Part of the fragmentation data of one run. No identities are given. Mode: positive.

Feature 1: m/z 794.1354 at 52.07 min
102.0620	1.000
550.9430	0.194
184.0320	0.181
523.9990	0.102
582.9421	0.092
466.8100	0.061
509.1310	0.032
583.2670	0.027
632.7400	0.026
623.2811	0.024
587.0700	0.024
555.9310	0.022
424.8000	0.021

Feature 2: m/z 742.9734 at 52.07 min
619.7910	1.000
537.9791	0.789
510.8210	0.538
411.7510	0.391
453.8620	0.308
410.7751	0.248
426.8360	0.219
398.7650	0.207
495.8310	0.146
183.9770	0.141
426.4131	0.114
542.7940	0.108
452.9760	0.107
536.9080	0.105
383.7131	0.093
619.0390	0.084
467.6940	0.080
494.8720	0.078
577.6570	0.076
700.9280	0.074
496.1500	0.070
524.9280	0.070

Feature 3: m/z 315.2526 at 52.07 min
91.0991	1.000
203.1051	0.668
148.9470	0.664
226.0780	0.646
54.9691	0.624
92.0671	0.519
81.0041	0.408
139.0181	0.388
149.9780	0.314
225.0101	0.272
121.0841	0.264
150.9940	0.264
71.0420	0.249
82.1180	0.238
93.1220	0.224
97.0931	0.178
227.2130	0.174
185.0990	0.172
69.0350	0.162
55.8980	0.157
187.0060	0.153
111.0760	0.127

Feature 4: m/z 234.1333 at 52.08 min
217.1510	1.000
173.1610	0.716
155.0150	0.509
111.0201	0.442
44.9000	0.207
83.0320	0.126
178.0541	0.083
129.0600	0.078
54.8931	0.076
147.1190	0.073
56.9350	0.069
89.0841	0.065
172.8390	0.062
199.2011	0.057
70.9730	0.056
117.0700	0.049
101.0270	0.047
173.8350	0.040
68.9231	0.039
99.1230	0.039
58.8890	0.039
171.9581	0.035

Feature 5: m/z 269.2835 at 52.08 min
99.0270	1.000
56.9750	0.094
97.1150	0.063
81.0880	0.050
68.9440	0.046
83.1040	0.035
71.0530	0.033
111.0270	0.031
84.9690	0.020
95.0490	0.020

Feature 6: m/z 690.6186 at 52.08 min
369.3410	1.000
161.0021	0.117
548.9280	0.075
317.9021	0.068
507.1860	0.067
183.8690	0.065
215.2160	0.063
148.9410	0.063
273.3040	0.061
506.7530	0.059
553.8840	0.052
521.7521	0.052
239.0600	0.050
189.1940	0.047
368.9601	0.046
275.7260	0.044
242.9900	0.044
178.0670	0.042
592.5731	0.042
380.9120	0.041
626.8351	0.034
627.5300	0.034

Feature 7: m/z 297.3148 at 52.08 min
226.9440	1.000
224.8980	0.479
54.9390	0.424
72.9810	0.324
56.8910	0.313
226.0880	0.261
81.0321	0.256
69.0021	0.208
91.0810	0.205
97.0450	0.171
229.1410	0.136
283.2030	0.126
71.0770	0.104
281.0840	0.102
92.9210	0.096
94.9931	0.094
83.0640	0.088
282.8450	0.083
133.0651	0.072
111.0220	0.072
121.0300	0.069
74.9670	0.068

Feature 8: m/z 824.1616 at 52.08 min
552.9091	1.000
88.0990	0.683
584.9091	0.615
525.9070	0.297
663.6301	0.222
550.3470	0.208
510.9790	0.203
762.0550	0.200
557.9380	0.198
468.7840	0.188
584.5330	0.173
384.6630	0.160
439.0401	0.156
652.4540	0.140
282.2620	0.135
537.7650	0.131
372.0401	0.128
257.9920	0.121
510.6560	0.115
635.1200	0.111
620.7770	0.106
358.1830	0.105

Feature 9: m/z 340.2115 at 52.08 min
56.9320	1.000
249.2970	0.466
210.1341	0.401
276.9581	0.251
72.9990	0.226
164.9531	0.225
213.1330	0.209
69.0491	0.202
237.9771	0.187
58.9300	0.186
322.3430	0.177
267.2231	0.176
88.0700	0.172
111.1261	0.172
71.0030	0.171
192.9631	0.167
137.1451	0.158
153.1741	0.152
220.9380	0.150
171.0491	0.139
151.0851	0.138
197.2291	0.131

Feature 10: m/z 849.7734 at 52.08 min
576.3671	1.000
550.5940	0.786
549.5970	0.748
575.4731	0.574
578.6011	0.401
552.4081	0.378
576.7610	0.358
184.0191	0.329
577.6630	0.268
95.0421	0.252
781.6291	0.213
548.4720	0.168
317.1980	0.147
344.7810	0.144
550.2510	0.133
689.6350	0.125
742.5420	0.123
138.8710	0.119
746.2270	0.118
457.3600	0.118
601.2861	0.116
123.9761	0.114

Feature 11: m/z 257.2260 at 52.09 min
57.0260	1.000
183.1910	0.395
71.0710	0.373
109.0271	0.283
69.0120	0.266
95.0571	0.252
211.0370	0.248
140.9601	0.232
81.0140	0.230
187.1781	0.228
97.0730	0.221
82.9410	0.209
142.0911	0.208
159.0570	0.199
89.0350	0.190
54.9501	0.187
135.0900	0.175
108.1470	0.168
238.9800	0.149
122.9771	0.146
155.0221	0.146
201.1980	0.138

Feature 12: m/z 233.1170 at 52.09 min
56.9420	1.000
177.0290	0.612
59.0030	0.528
105.0340	0.358
121.1421	0.306
159.0340	0.256
109.0711	0.248
217.1520	0.248
215.0481	0.236
177.9740	0.219
111.0520	0.192
163.1140	0.189
131.0750	0.181
69.0251	0.181
147.0380	0.176
186.9840	0.176
171.0500	0.175
101.0260	0.163
107.0660	0.162
172.9971	0.158
80.8730	0.157
117.0510	0.145

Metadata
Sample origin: Homo sapiens
MS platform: Orbitrap Eclipse
Study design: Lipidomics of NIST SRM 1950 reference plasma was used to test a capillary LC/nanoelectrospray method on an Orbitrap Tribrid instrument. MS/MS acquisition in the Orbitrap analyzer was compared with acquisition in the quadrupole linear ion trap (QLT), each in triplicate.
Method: MS/MS in quadrupole linear ion trap
Material: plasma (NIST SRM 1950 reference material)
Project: Maximizing MS/MS Acquisition for Lipidomics Using Capillary Separation and Orbitrap Tribrid Mass Spectrometer
